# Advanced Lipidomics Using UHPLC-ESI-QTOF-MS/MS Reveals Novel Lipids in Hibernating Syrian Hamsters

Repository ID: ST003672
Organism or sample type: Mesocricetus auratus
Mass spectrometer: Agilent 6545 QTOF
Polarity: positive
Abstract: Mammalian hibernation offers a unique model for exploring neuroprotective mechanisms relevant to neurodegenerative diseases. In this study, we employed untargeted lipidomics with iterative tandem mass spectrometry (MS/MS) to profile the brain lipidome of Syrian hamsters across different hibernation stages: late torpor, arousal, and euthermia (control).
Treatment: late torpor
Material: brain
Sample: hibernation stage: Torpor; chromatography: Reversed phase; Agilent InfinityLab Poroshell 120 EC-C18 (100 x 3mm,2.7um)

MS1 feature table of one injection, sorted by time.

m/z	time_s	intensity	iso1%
104.107	724	2.6e3	-
608.604	724	2.4e3	-
538.398	724	2.2e3	-
616.600	724	2.1e3	-
737.639	724	2.0e3	-
665.622	724	1.7e3	-
627.569	724	1.3e3	-
790.569	724	1.0e3	-
758.221	724	1.0e3	-
1060.804	725	5.5e3	-
593.597	725	5.0e3	42
920.681	725	3.1e3	-
599.461	725	2.9e3	-
623.571	725	2.7e3	-
537.533	725	2.3e3	43
847.625	725	2.1e3	-
954.745	725	1.8e3	-
622.524	725	1.7e3	-
1062.814	725	1.5e3	-
660.610	725	1.5e3	-
525.499	725	1.2e3	-
709.646	725	1.2e3	-
827.700	726	6.3e3	-
669.542	726	1.6e3	-
683.595	726	1.1e3	-
832.240	726	9.8e2	-
872.652	727	5.7e3	-
443.305	727	4.7e3	30
948.672	727	4.4e3	-
429.289	727	4.3e3	-
884.573	727	3.0e3	-
823.672	727	2.2e3	-
954.658	727	2.1e3	-
867.734	727	2.0e3	-
1014.680	727	1.6e3	-
410.324	727	1.5e3	-
305.303	728	3.2e3	-
804.650	728	2.6e3	-
858.704	728	2.3e3	-
862.700	728	1.4e3	-
723.667	728	1.2e3	-
893.753	728	1.2e3	-
881.751	728	1.0e3	-
831.668	729	4.2e3	49
856.678	729	3.9e3	60
579.535	729	3.3e3	-
635.501	729	3.3e3	-
614.572	729	2.6e3	53
858.749	729	2.3e3	-
787.644	729	1.1e3	-
495.479	729	1.0e3	-
659.513	729	9.5e2	-
627.532	729	9.2e2	-
537.395	730	5.2e3	-
846.621	730	4.0e3	-
613.476	730	3.5e3	-
727.546	730	2.9e3	-
896.765	730	2.2e3	-
681.614	730	2.0e3	-
868.603	730	1.8e3	60
980.847	730	1.5e3	-
840.713	730	1.4e3	-
672.560	730	1.3e3	-
890.585	730	1.0e3	-
632.580	730	9.5e2	-
666.605	731	3.0e3	56
599.575	731	2.7e3	-
631.565	731	1.3e3	-
603.532	732	5.2e3	48
644.595	732	4.0e3	-
598.577	732	3.2e3	-
563.541	732	1.7e3	-
657.612	732	1.3e3	-
848.655	732	1.1e3	-
776.652	733	4.1e3	49
551.542	733	2.6e3	48
629.552	733	1.5e3	-
298.347	733	1.4e3	-
674.627	733	1.3e3	-
150.113	733	9.0e2	-
629.502	733	8.5e2	-
580.581	733	7.5e2	-
934.693	734	4.6e3	51
669.655	734	2.7e3	-
856.717	734	2.5e3	-
860.714	734	2.5e3	-
656.583	734	2.2e3	59
824.651	734	2.0e3	-
879.710	734	1.9e3	-
784.663	734	1.5e3	-
638.614	734	1.3e3	-
785.664	734	1.3e3	-
772.622	735	4.6e3	50
842.711	735	4.2e3	56
824.704	735	3.6e3	-
697.611	735	3.2e3	53
841.720	735	2.7e3	-
794.603	735	1.8e3	-
196.181	735	1.3e3	-
769.665	735	1.2e3	-
167.964	735	1.1e3	-
608.385	735	1.0e3	-
759.653	735	9.8e2	-
679.636	735	8.1e2	-
823.713	736	2.6e3	-
1056.800	736	2.0e3	-
920.311	736	1.9e3	-
607.612	736	1.0e3	-
755.648	736	9.4e2	-
185.168	736	8.7e2	-
433.005	736	8.0e2	-
991.936	737	1.2e3	93
848.629	737	9.1e2	-
902.731	738	4.7e3	58
818.662	738	4.0e3	50
866.660	738	3.5e3	52
163.968	738	2.4e3	-
568.561	738	2.0e3	43
928.748	738	1.9e3	74
892.676	738	1.4e3	-
863.659	738	1.3e3	-
876.719	738	1.1e3	-
1087.797	738	1.0e3	-
760.583	738	9.2e2	-
119.089	738	9.2e2	-
1055.297	739	6.2e3	95
1054.295	739	5.5e3	-
682.680	739	3.8e3	-
672.627	739	3.5e3	49
589.531	739	3.3e3	41
848.695	739	2.4e3	-
809.698	739	2.0e3	80
827.709	739	1.1e3	-
227.175	739	8.7e2	-
645.499	739	7.8e2	-
1006.782	740	5.4e3	58
1064.836	740	5.3e3	67
624.616	740	4.7e3	-
1091.852	740	1.9e3	-
684.625	740	1.7e3	-
625.610	740	1.5e3	-
384.362	740	1.3e3	-
827.674	740	7.6e2	-
646.602	740	7.6e2	-
956.767	741	2.6e3	72
101.107	741	2.5e3	-
726.707	741	2.3e3	53
982.783	741	2.3e3	67
1032.794	741	2.1e3	64
636.632	741	2.0e3	-
724.690	741	1.5e3	-
671.624	741	1.2e3	-
630.602	741	1.1e3	-
798.686	741	7.6e2	-
866.706	742	3.3e3	-
165.965	742	1.4e3	-
856.721	742	1.3e3	-
635.500	742	9.6e2	-
893.832	742	9.4e2	-
892.833	742	8.1e2	-
817.714	743	5.7e3	50
878.704	743	4.5e3	58
808.619	743	4.5e3	54
812.654	743	3.3e3	66
655.598	743	2.9e3	-
830.600	743	2.5e3	55
619.527	743	2.3e3	-
834.630	743	1.7e3	-
614.573	743	1.4e3	-
309.227	743	8.5e2	-
594.597	743	8.3e2	-
716.553	743	7.6e2	-
853.741	744	1.5e3	-
995.330	744	1.5e3	-
825.724	744	1.3e3	-
629.550	744	1.1e3	-
750.407	744	7.8e2	-
789.636	744	7.7e2	-
797.696	745	1.0e3	-
811.712	745	9.5e2	-
621.627	746	1.3e3	-
957.736	746	1.3e3	73
689.547	747	5.6e3	44
1128.315	747	5.2e3	108
1058.813	747	5.1e3	75
1116.867	747	4.9e3	67
647.557	747	3.2e3	-
852.748	747	2.2e3	-
663.533	747	2.2e3	-
699.592	747	1.7e3	-
633.581	747	1.6e3	-
1080.796	747	1.6e3	-
694.638	747	1.4e3	-
709.645	747	1.1e3	-
711.630	747	1.0e3	-
185.169	747	9.8e2	-
642.597	747	8.8e2	-
854.743	747	8.1e2	-
643.598	747	7.6e2	-
858.695	748	2.8e3	60
696.694	748	1.9e3	-
746.563	748	1.2e3	-
659.597	748	9.5e2	-
370.387	748	9.4e2	-
788.615	748	8.3e2	-
734.713	749	2.7e3	-
666.686	749	2.7e3	-
1024.841	749	1.9e3	-
966.789	749	1.8e3	-
998.826	749	1.7e3	-
1050.856	749	1.6e3	67
992.805	749	1.3e3	-
868.758	749	9.1e2	77
580.576	749	8.6e2	-
650.644	750	3.1e3	-
672.627	750	2.8e3	-
849.679	750	2.1e3	-
657.581	750	1.5e3	-
631.564	750	1.3e3	-
698.629	750	9.2e2	-
693.650	750	8.5e2	-
716.551	750	8.2e2	-
851.745	751	4.0e3	-
725.641	751	3.2e3	-
937.740	751	2.7e3	62
1110.375	751	2.1e3	100
823.665	751	1.6e3	-
1068.348	751	1.4e3	-
627.604	751	1.3e3	-
131.162	751	1.3e3	-
800.658	751	1.1e3	-
712.683	751	1.0e3	-
801.661	751	9.3e2	-
272.259	751	8.2e2	-
971.752	751	8.1e2	-
1034.814	752	4.1e3	76
1092.867	752	3.8e3	77
830.699	752	2.4e3	53
684.615	752	1.8e3	-
1109.374	752	1.8e3	-
1069.349	752	1.6e3	100
732.617	753	5.0e3	48
753.546	753	2.2e3	-
738.573	753	1.3e3	-
110.084	753	8.2e2	-
129.109	753	8.1e2	-
857.716	753	8.0e2	-
984.799	754	3.6e3	65
1042.848	754	2.6e3	-
1068.868	754	1.2e3	-
1011.818	754	1.2e3	-
680.665	754	9.5e2	-
804.685	754	8.2e2	-
1204.333	755	5.9e3	67
1202.333	755	3.8e3	117
866.764	755	2.1e3	74
920.863	755	8.8e2	79
800.714	756	2.1e3	-
169.967	756	1.2e3	-
465.389	756	1.0e3	-
635.643	756	8.5e2	-
751.656	756	7.7e2	-
737.555	757	3.5e3	-
855.705	757	2.6e3	81
898.728	757	9.3e2	76
924.015	757	8.8e2	-
872.710	758	5.9e3	60
710.712	758	2.7e3	45
985.770	758	1.3e3	66
226.990	758	1.2e3	-
853.752	758	1.2e3	-
846.695	758	1.2e3	64
930.765	758	1.1e3	66
653.640	758	9.7e2	-
894.693	758	9.5e2	-
780.751	758	9.4e2	-
732.546	758	9.1e2	-
882.784	758	8.8e2	-
826.717	758	7.8e2	-
1184.393	759	2.1e3	82
754.738	759	1.8e3	-
1183.392	759	1.6e3	-
722.712	759	1.5e3	-
723.641	759	1.3e3	-
685.625	759	1.3e3	-
814.679	759	1.2e3	70
1143.367	759	1.1e3	-
516.420	759	8.6e2	-
827.714	759	7.4e2	-
726.703	760	8.6e2	-
683.629	761	2.1e3	-
699.659	761	1.3e3	-
642.601	761	1.2e3	-
1018.818	761	1.2e3	59
647.558	761	1.1e3	-
413.266	761	8.4e2	-
184.980	761	7.9e2	-
865.761	762	3.1e3	-
870.723	762	1.7e3	-
158.154	762	9.8e2	-
1020.833	762	8.3e2	71
1039.809	762	7.5e2	95
673.548	762	7.4e2	-
1276.352	763	3.5e3	119
968.804	763	2.8e3	76
1026.856	763	2.4e3	64
994.820	763	2.2e3	74
881.781	763	1.7e3	-
1052.872	763	1.7e3	73
1016.801	763	8.3e2	-
345.232	763	7.4e2	-
395.356	764	1.1e3	-
739.660	764	1.0e3	-
879.776	765	3.7e3	-
869.720	765	2.8e3	-
1013.797	765	2.7e3	63
741.651	765	1.4e3	-
717.580	765	1.2e3	-
828.695	765	7.6e2	-
812.655	766	5.5e3	56
795.628	766	3.0e3	-
696.651	766	1.5e3	-
818.609	766	1.4e3	-
403.234	766	9.4e2	-
871.729	766	7.5e2	-
1257.411	767	1.7e3	103
933.822	767	9.0e2	-
1217.386	767	8.1e2	-
721.623	768	2.7e3	51
762.692	768	7.8e2	-
768.753	769	1.2e3	-
1012.831	769	9.9e2	-
760.581	769	7.9e2	-
753.672	770	3.4e3	52
950.770	770	3.2e3	-
712.646	770	2.0e3	42
736.728	770	1.2e3	-
667.651	770	1.1e3	-
107.967	770	1.1e3	-
1351.371	771	3.3e3	115
880.779	771	2.4e3	-
1350.370	771	2.4e3	-
608.607	771	8.6e2	-
465.030	771	8.1e2	-
717.600	771	7.4e2	-
951.757	772	4.4e3	74
893.792	772	2.0e3	-
383.331	772	2.0e3	-
861.674	772	1.7e3	-
726.658	772	1.7e3	-
779.689	772	1.5e3	46
272.259	772	9.1e2	-
738.661	772	8.4e2	-
655.633	773	1.4e3	-
895.797	773	8.1e2	-
987.796	774	1.3e3	67
847.663	774	9.5e2	-
805.702	775	2.4e3	56
842.708	775	1.6e3	77
1332.430	775	1.5e3	121
645.497	775	9.1e2	-
765.676	775	7.7e2	-
894.796	776	1.3e3	-
764.677	776	9.6e2	-
931.805	776	7.8e2	81
1058.856	776	7.6e2	-
738.744	778	2.7e3	53
907.808	778	1.9e3	68
962.910	778	1.8e3	61
831.718	778	1.6e3	75
607.603	778	1.4e3	-
1022.854	778	1.0e3	70
909.750	778	7.7e2	-
723.640	779	2.9e3	50
711.661	779	2.2e3	-
782.770	779	2.0e3	58
996.835	779	1.8e3	78
1054.885	779	1.4e3	-
724.719	779	1.4e3	-
746.698	779	1.1e3	66
319.283	779	7.7e2	-
752.676	779	7.4e2	-
1465.415	780	6.0e3	141
1425.389	780	2.5e3	123
767.690	780	1.9e3	-
1424.389	780	1.7e3	-
899.757	780	1.3e3	-
367.335	780	9.3e2	-
679.671	781	3.1e3	-
876.860	781	1.2e3	74
670.631	781	1.1e3	47
857.730	781	1.1e3	-
793.703	782	1.6e3	-
182.165	782	1.6e3	-
357.147	782	1.5e3	-
1041.828	782	1.1e3	81
372.322	782	9.2e2	-
1406.450	783	1.4e3	99
860.816	783	1.0e3	-
897.750	784	5.8e3	69
